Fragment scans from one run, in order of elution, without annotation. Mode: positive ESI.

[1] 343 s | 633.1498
227.0336 (4)
297.0937 (4)
355.0744 (3)
356.0772 (4)
357.0666 (6)
371.1028 (7)
372.0992 (4)
374.1070 (3)
615.4598 (3)
633.1525 (100)

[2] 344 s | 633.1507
223.0630 (4)
331.1038 (5)
356.0712 (8)
357.0626 (7)
371.1071 (4)
372.1109 (4)
373.0980 (7)
448.1138 (4)
631.4712 (4)
633.1508 (100)

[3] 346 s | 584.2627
271.1441 (2)
286.1321 (15)
287.1368 (2)
299.1401 (100)
300.1432 (20)
301.1458 (2)
584.2636 (28)

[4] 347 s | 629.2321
167.0352 (8)
223.0727 (21)
313.0810 (8)
331.1029 (100)
332.0971 (9)
343.0982 (26)
344.1051 (16)
370.8532 (9)
490.1779 (8)
547.0872 (8)

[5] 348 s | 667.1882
353.1583 (20)
452.7146 (20)
543.1492 (19)
631.1715 (100)
632.1674 (64)
633.1750 (25)
649.1705 (31)
650.1798 (19)
663.1422 (32)
667.1835 (58)

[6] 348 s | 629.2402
153.0002 (12)
195.0527 (13)
225.1160 (18)
253.1068 (11)
313.1516 (10)
331.1044 (100)
332.1182 (18)
335.2237 (11)
343.1004 (24)
355.0671 (11)

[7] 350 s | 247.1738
124.0874 (100)
125.0910 (14)
165.1115 (6)
189.1146 (5)
190.0084 (8)
206.1416 (8)
230.1399 (7)
235.9007 (6)
241.8796 (4)

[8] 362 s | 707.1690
166.0933 (3)
199.0220 (3)
264.8535 (4)
371.1012 (3)
372.1056 (5)
373.0983 (9)
399.0443 (5)
561.5119 (3)
612.6496 (5)
707.1703 (100)

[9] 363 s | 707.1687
224.0685 (6)
297.0868 (5)
356.0750 (6)
357.0713 (7)
373.0873 (4)
432.0867 (4)
437.2073 (4)
445.1182 (5)
560.5169 (4)
707.1708 (100)

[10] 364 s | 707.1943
140.0724 (84)
225.0741 (66)
302.0579 (70)
353.2592 (93)
367.1774 (70)
391.7320 (82)
430.0905 (100)
431.0935 (68)
469.6826 (75)
705.6001 (79)

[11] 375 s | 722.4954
331.0016 (4)
495.2635 (4)
496.2700 (4)
551.3247 (13)
607.3928 (16)
608.3931 (6)
663.4551 (17)
664.4604 (9)
685.4337 (100)
686.4334 (28)

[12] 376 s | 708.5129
107.9689 (14)
439.2007 (21)
467.0010 (13)
495.2640 (51)
496.2667 (31)
551.3325 (15)
552.3354 (17)
607.3852 (38)
663.4569 (100)
664.4426 (23)

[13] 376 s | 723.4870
439.2097 (3)
495.2648 (6)
551.3261 (8)
607.3865 (5)
608.3950 (3)
663.4489 (16)
664.4583 (5)
685.4368 (100)
686.4395 (36)
687.4428 (8)

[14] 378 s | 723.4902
495.2678 (4)
496.2654 (3)
551.3289 (8)
607.3911 (9)
608.3973 (4)
663.4554 (17)
664.4594 (5)
685.4346 (100)
686.4415 (36)
687.4442 (3)

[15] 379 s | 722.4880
383.1429 (4)
495.2668 (12)
551.3252 (6)
552.3297 (3)
607.3904 (8)
608.4025 (6)
663.4518 (12)
664.4555 (10)
685.4357 (100)
686.4407 (31)

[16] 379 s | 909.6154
124.0862 (28)
247.1324 (12)
247.1651 (100)
281.0122 (11)
333.0190 (11)
575.7222 (11)
685.4552 (18)
686.4388 (14)
865.2936 (15)
886.3369 (14)

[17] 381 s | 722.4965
190.9076 (3)
496.2651 (3)
551.3247 (4)
607.3900 (11)
663.4522 (14)
664.4673 (6)
665.4601 (3)
685.4347 (100)
686.4331 (22)
694.9596 (2)

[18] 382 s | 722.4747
190.8987 (4)
343.7740 (5)
495.2591 (6)
551.3254 (9)
552.3282 (5)
607.3921 (15)
663.4503 (22)
664.4572 (18)
685.4348 (100)
686.4399 (28)

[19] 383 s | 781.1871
240.0943 (4)
266.9992 (4)
341.0285 (4)
356.0784 (5)
371.0963 (5)
372.1033 (6)
373.1025 (4)
424.7393 (4)
446.1236 (8)
781.1921 (100)

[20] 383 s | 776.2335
223.0643 (62)
225.0503 (36)
281.0522 (36)
355.0684 (100)
356.0747 (43)
371.1002 (74)
372.1067 (40)
429.0861 (40)
445.1194 (65)
504.1145 (36)

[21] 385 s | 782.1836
116.0841 (13)
124.0862 (43)
285.0022 (13)
312.9425 (13)
357.0678 (15)
371.1134 (18)
442.7859 (14)
663.4564 (19)
707.4320 (19)
782.1884 (100)

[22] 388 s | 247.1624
77.0042 (12)
80.9470 (14)
83.0594 (9)
124.0877 (100)
125.0901 (9)
163.9665 (10)
165.1135 (10)
205.2001 (7)
235.8935 (8)

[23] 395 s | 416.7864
80.9483 (100)
82.9462 (44)
90.9763 (19)
119.0901 (8)
120.0873 (10)
140.9033 (7)
229.1611 (7)
346.7747 (7)
414.2877 (20)
415.2850 (8)

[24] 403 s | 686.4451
164.9098 (16)
190.9058 (26)
196.8638 (14)
226.9564 (13)
234.0554 (16)
269.9975 (13)
353.2679 (17)
357.0390 (16)
514.9791 (16)
686.4396 (100)

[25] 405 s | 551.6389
90.9830 (22)
237.9291 (12)
257.0696 (12)
268.2775 (18)
274.8924 (15)
282.2961 (15)
298.3505 (11)
352.7935 (19)
549.4138 (11)
551.6332 (100)

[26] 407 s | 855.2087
190.9068 (17)
355.0735 (15)
356.0677 (23)
358.0786 (15)
371.1019 (22)
372.1046 (23)
373.1005 (18)
429.0891 (17)
447.1206 (35)
855.2094 (100)

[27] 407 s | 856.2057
223.0705 (13)
225.0544 (17)
355.0790 (14)
356.0767 (20)
360.0317 (12)
371.1025 (16)
372.1001 (18)
373.0945 (9)
775.0531 (10)
856.2038 (100)

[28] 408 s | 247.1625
90.9770 (5)
124.0873 (100)
125.0865 (19)
125.9654 (6)
129.9403 (8)
148.0884 (5)
165.1123 (5)
229.2372 (3)
235.8952 (4)
247.1654 (19)

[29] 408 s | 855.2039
190.9036 (17)
224.0628 (19)
266.8602 (20)
355.0694 (30)
357.0754 (18)
372.0979 (29)
373.0883 (23)
445.1061 (17)
851.2578 (17)
855.2069 (100)

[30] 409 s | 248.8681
80.9483 (55)
82.9460 (10)
124.0872 (100)
166.1175 (10)
189.1112 (7)

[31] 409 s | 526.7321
190.9025 (100)
190.9801 (9)
191.9074 (10)
196.8656 (8)
218.0807 (9)
359.1597 (8)
394.7908 (8)
403.2168 (11)
432.7254 (9)
523.6128 (19)

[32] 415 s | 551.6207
133.9946 (84)
160.0004 (66)
161.0197 (66)
184.8874 (74)
242.8546 (58)
252.8828 (64)
298.3606 (100)
357.2221 (66)
486.7328 (62)
547.0438 (60)

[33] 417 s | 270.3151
186.2232 (5)
270.3177 (100)

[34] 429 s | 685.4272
118.9716 (45)
298.8577 (43)
312.1387 (46)
355.0562 (44)
429.0909 (54)
430.1068 (57)
472.9188 (43)
522.9504 (46)
525.0178 (60)
569.3926 (100)

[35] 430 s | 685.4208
140.9081 (72)
168.9384 (76)
175.0382 (70)
233.0107 (67)
238.8557 (67)
353.2673 (70)
401.7886 (69)
533.0193 (96)
569.3853 (100)
670.5723 (70)

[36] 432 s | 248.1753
80.9484 (34)
107.0673 (8)
109.8755 (8)
124.0870 (100)
125.0937 (7)
148.0863 (10)
189.1086 (6)
200.9841 (7)
203.9087 (8)
206.1375 (12)

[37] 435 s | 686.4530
162.9590 (62)
206.8948 (63)
216.9232 (83)
225.0465 (77)
264.9159 (57)
334.8467 (72)
349.1432 (60)
352.9003 (100)
451.2271 (72)
521.2790 (58)

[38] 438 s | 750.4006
80.9470 (29)
302.8372 (14)
352.8964 (10)
361.2722 (10)
709.2731 (13)
709.3813 (100)
710.3886 (85)
711.3857 (53)
712.3749 (23)
748.4979 (10)

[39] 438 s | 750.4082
216.9249 (13)
245.9489 (9)
416.7758 (7)
510.8372 (10)
581.2693 (8)
693.3071 (7)
709.3802 (100)
710.3767 (53)
711.3816 (69)
712.3740 (20)

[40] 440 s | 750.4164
248.8825 (7)
250.8547 (9)
412.8601 (7)
694.3489 (10)
695.3577 (11)
709.2914 (8)
709.3787 (100)
710.3787 (49)
711.3817 (64)
712.3798 (16)

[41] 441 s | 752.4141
331.1394 (6)
332.1472 (5)
471.1576 (6)
632.4422 (7)
694.3517 (9)
709.3793 (100)
710.3817 (40)
711.3843 (36)
712.3781 (22)
713.3806 (9)

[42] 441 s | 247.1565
80.0979 (5)
80.9479 (9)
102.0905 (6)
118.9667 (4)
124.0877 (100)
125.0892 (20)
149.0905 (3)
181.9743 (5)
183.1799 (4)
231.8889 (6)

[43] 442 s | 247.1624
80.9483 (13)
107.0610 (9)
124.0872 (100)
148.0864 (13)
165.1108 (20)
189.1233 (7)
190.1163 (8)
204.1274 (6)
206.1405 (12)
217.8910 (5)

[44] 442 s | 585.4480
80.9481 (15)
82.9421 (13)
162.0522 (22)
216.9270 (16)
239.1115 (15)
247.9507 (17)
300.1977 (18)
414.9688 (15)
509.8488 (21)
585.4456 (100)

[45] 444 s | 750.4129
218.9202 (5)
253.0613 (4)
387.2134 (5)
693.3515 (14)
696.3743 (6)
709.3817 (100)
710.3903 (35)
711.3804 (42)
712.3916 (17)
713.3926 (7)

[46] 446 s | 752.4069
184.8877 (6)
402.1977 (5)
433.1211 (7)
693.3539 (16)
694.3594 (9)
695.3460 (11)
709.3826 (100)
710.3907 (31)
711.3854 (34)
712.3910 (15)

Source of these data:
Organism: Homo sapiens
Acquired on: maXis
Study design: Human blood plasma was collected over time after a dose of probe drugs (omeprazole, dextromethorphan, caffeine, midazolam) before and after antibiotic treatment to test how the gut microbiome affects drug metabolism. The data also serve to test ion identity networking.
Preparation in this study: Blood plasma untargeted LC-MS/MS on a maXis qTOF, positive mode.
Run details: treatment: probe drugs (omeprazole, dextromethorphan, caffeine, midazolam); method: LC-MS/MS positive mode maXis; material: blood plasma; time: 060 min after dosing; clinical group: after antibiotics
Study: INN - Drug Metabolism Blood
Tags: blood, human, mass spectrometry, metabolomics, untargeted, drug metabolism
